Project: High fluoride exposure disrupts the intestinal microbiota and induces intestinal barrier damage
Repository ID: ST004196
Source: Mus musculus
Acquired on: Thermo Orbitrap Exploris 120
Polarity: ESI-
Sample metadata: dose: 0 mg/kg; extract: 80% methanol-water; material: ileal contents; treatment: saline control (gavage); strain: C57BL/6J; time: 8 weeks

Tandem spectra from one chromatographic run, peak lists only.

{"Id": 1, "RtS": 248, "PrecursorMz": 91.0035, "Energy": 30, "peak_list": {"44.9981": 1000}}

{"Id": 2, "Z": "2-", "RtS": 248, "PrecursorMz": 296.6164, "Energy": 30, "peak_list": {"96.9600": 35, "114.0560": 11, "182.0825": 16, "296.6156": 1000, "495.2583": 10, "496.2713": 25, "497.2779": 8}}

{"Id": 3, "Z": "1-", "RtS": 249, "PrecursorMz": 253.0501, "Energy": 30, "peak_list": {"252.9799": 8, "253.0497": 1000, "253.1050": 7, "253.1186": 7}}

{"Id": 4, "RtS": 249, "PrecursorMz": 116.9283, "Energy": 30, "peak_list": {"71.0501": 6, "73.0294": 124, "99.0086": 13, "99.9258": 18, "116.9283": 1000}}

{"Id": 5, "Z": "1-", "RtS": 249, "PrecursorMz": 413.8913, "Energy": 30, "peak_list": {"80.9652": 18, "160.8417": 1000}}

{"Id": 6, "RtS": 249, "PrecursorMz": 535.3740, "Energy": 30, "peak_list": {"80.9651": 11, "85.0294": 6, "127.0511": 11, "128.0356": 11, "145.0618": 11, "162.8392": 6, "269.0440": 7, "331.2497": 10, "429.2988": 18, "459.3139": 9, "517.3137": 6, "535.3793": 1000}}

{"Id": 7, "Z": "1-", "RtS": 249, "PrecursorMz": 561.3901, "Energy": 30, "peak_list": {"80.9649": 241, "85.0295": 267, "96.9595": 165, "129.0185": 185, "137.0243": 166, "373.1707": 143, "494.3054": 514, "515.1683": 290, "515.2605": 125, "515.3831": 1000, "519.3402": 336}}

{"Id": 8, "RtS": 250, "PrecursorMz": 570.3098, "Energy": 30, "peak_list": {"124.0071": 56, "407.2793": 7, "534.3242": 8, "570.3179": 1000}}

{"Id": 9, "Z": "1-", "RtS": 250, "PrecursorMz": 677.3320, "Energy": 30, "peak_list": {"253.0500": 1000, "254.0533": 40, "423.2739": 94, "677.3243": 58}}

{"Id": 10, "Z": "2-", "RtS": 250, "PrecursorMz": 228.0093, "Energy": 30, "peak_list": {"79.9573": 467, "80.9651": 115, "131.0504": 15, "148.0540": 16, "185.9992": 23, "188.0311": 1000, "188.5325": 202, "189.0560": 14, "228.0093": 719, "269.0121": 261, "270.0148": 26, "293.2124": 25, "376.0620": 117, "377.0625": 29}}

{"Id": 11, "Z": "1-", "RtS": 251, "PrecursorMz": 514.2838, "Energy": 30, "peak_list": {"513.2722": 13, "514.0794": 7, "514.2822": 1000, "514.4432": 6, "514.4822": 7}}

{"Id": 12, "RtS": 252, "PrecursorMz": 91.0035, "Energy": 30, "peak_list": {"44.9981": 1000}}

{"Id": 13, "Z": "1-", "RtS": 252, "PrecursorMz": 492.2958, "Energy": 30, "peak_list": {"104.0351": 39, "119.0500": 28, "135.0689": 45, "220.0976": 84, "302.1760": 30, "320.1862": 90, "329.2328": 17, "330.2379": 28, "374.1960": 22, "392.2068": 45, "430.2961": 45, "462.2849": 249, "474.2865": 31, "492.3025": 1000}}

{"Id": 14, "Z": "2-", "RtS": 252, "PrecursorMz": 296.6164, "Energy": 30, "peak_list": {"96.9600": 30, "296.6161": 1000, "496.2733": 31, "497.2773": 8}}

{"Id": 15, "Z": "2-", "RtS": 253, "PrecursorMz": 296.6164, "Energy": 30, "peak_list": {"96.9600": 318, "296.6162": 460, "298.1171": 1000, "496.2749": 83, "497.2758": 264, "498.2766": 91}}

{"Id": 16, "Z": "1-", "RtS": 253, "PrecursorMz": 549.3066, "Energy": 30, "peak_list": {"61.0341": 49, "80.9652": 64, "125.8732": 29, "253.1313": 39, "297.1181": 126, "449.2673": 27, "453.2645": 42, "467.2829": 72, "473.2924": 37, "485.2935": 107, "503.3001": 1000, "504.3065": 28, "513.1638": 32, "519.3091": 24}}

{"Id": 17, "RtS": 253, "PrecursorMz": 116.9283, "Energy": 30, "peak_list": {"73.0294": 69, "99.0085": 9, "99.9257": 15, "116.9283": 1000}}

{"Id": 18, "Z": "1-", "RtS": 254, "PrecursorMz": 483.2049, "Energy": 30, "peak_list": {"96.9599": 1000, "255.2326": 11, "391.1880": 15, "483.2028": 129}}

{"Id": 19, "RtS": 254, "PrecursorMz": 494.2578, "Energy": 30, "peak_list": {"54.9183": 44, "104.0352": 5, "162.0222": 6, "404.2756": 7, "463.2848": 11, "464.2938": 25, "494.2531": 1000}}

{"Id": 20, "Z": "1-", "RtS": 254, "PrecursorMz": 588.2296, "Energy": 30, "peak_list": {"80.9651": 12, "112.9370": 37, "127.8698": 9, "430.2956": 83, "462.2679": 170, "474.2882": 11, "506.2546": 16, "508.1853": 9, "508.2715": 120, "510.2525": 52, "524.2656": 33, "550.1360": 18, "552.1361": 11, "588.2277": 1000}}

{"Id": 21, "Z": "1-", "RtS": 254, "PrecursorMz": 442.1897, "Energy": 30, "peak_list": {"80.9652": 7, "264.0900": 25, "424.1774": 16, "442.1894": 1000}}

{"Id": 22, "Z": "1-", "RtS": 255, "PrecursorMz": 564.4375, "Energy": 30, "peak_list": {"61.9886": 217, "80.9651": 179, "100.9335": 424, "116.9281": 221, "156.9236": 571, "297.1170": 153, "474.2122": 153, "484.2096": 243, "496.2701": 572, "502.2997": 178, "518.2155": 1000, "519.3044": 238, "528.2040": 535, "546.2100": 797}}

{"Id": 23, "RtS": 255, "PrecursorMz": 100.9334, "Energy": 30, "peak_list": {"55.0189": 9, "57.0345": 13, "59.0139": 25, "73.0294": 83, "100.9334": 1000}}

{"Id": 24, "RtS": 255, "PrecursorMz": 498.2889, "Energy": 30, "peak_list": {"55.3664": 40, "498.2874": 1000}}

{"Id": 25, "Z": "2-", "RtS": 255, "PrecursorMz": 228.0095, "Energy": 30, "peak_list": {"79.9573": 461, "80.9651": 180, "131.0501": 28, "167.1440": 25, "185.9989": 28, "188.0311": 1000, "188.5329": 166, "211.1324": 74, "228.0093": 698, "269.0120": 220, "270.0161": 27, "293.2126": 50, "376.0615": 152, "377.0620": 20}}

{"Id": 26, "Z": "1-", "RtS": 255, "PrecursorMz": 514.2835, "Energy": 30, "peak_list": {"514.0801": 7, "514.2821": 1000, "514.4430": 7, "514.4832": 8}}

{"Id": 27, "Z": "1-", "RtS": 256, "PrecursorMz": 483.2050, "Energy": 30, "peak_list": {"53.9107": 105, "53.9143": 813, "54.0257": 28, "61.9881": 21, "80.9654": 24, "96.9599": 1000, "97.9592": 42, "98.9559": 750, "98.9641": 153, "153.8347": 13, "403.2484": 32, "439.2675": 60}}

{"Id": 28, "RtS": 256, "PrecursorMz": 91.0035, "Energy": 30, "peak_list": {"44.9981": 1000}}

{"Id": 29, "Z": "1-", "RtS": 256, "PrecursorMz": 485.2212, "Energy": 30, "peak_list": {"53.9143": 48, "54.0257": 185, "61.9882": 74, "80.9649": 11, "95.0014": 9, "96.9599": 165, "98.0152": 10, "98.9557": 146, "160.8417": 9, "173.9930": 9, "329.1178": 9, "439.2667": 12, "440.2659": 10, "485.2159": 1000}}

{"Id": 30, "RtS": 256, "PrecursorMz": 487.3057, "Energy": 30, "peak_list": {"487.2302": 208, "487.3041": 1000, "487.3741": 14, "487.4914": 8}}
